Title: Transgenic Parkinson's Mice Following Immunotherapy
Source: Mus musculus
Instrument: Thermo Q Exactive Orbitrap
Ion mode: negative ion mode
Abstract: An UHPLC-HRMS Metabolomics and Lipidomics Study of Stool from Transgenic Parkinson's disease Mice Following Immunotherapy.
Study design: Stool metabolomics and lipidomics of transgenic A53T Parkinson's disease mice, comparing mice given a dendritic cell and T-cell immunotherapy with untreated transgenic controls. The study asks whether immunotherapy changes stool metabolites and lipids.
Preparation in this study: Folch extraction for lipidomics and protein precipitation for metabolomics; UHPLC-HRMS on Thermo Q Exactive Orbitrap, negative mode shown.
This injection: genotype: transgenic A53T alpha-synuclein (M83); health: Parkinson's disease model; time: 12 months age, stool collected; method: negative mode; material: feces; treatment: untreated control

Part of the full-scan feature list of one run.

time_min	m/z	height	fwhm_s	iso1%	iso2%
3.31	385.006	2.6e4	4	-	-
3.31	248.931	2.0e4	8	-	-
3.31	248.905	1.7e4	3	-	-
3.32	828.832	2.5e4	126	-	-
3.33	248.936	1.8e4	20	-	-
3.33	476.944	1.6e4	4	-	-
3.33	378.894	1.4e4	6	-	-
3.34	727.803	1.4e4	4	-	-
3.34	686.840	1.5e4	6	-	-
3.36	782.831	1.3e4	11	-	-
3.36	719.860	1.3e4	4	-	-
3.37	226.989	1.8e4	50	-	-
3.37	1056.796	1.3e4	9	-	-
3.38	416.873	1.4e4	15	-	-
3.38	1346.720	1.3e4	6	-	-
3.39	212.944	2.2e4	4	-	-
3.39	1502.692	2.1e4	66	-	-
3.39	931.778	1.8e4	92	-	-
3.39	520.963	1.7e4	46	-	-
3.39	281.249	1.5e4	12	-	-
3.39	212.893	1.4e4	10	-	-
3.39	601.817	1.3e4	3	-	-
3.40	249.001	3.4e4	5	-	-
3.40	1089.752	2.8e4	95	-	-
3.40	385.013	2.5e4	5	-	-
3.40	248.940	2.3e4	14	-	-
3.40	650.926	2.1e4	258	-	-
3.40	1225.728	2.1e4	93	-	-
3.40	384.895	1.7e4	19	-	-
3.40	327.902	1.7e4	98	-	-
3.40	650.824	1.4e4	19	-	-
3.40	1078.792	2.7e4	189	-	-
3.40	1231.743	1.4e4	9	-	-
3.40	786.784	1.4e4	9	-	-
3.41	1195.773	4.1e4	218	-	-
3.42	1087.748	1.5e4	4	-	-
3.42	946.788	1.3e4	5	-	-
3.42	248.909	1.7e4	4	-	-
3.42	354.844	1.4e4	5	-	-
3.43	248.923	4.3e4	2	-	-
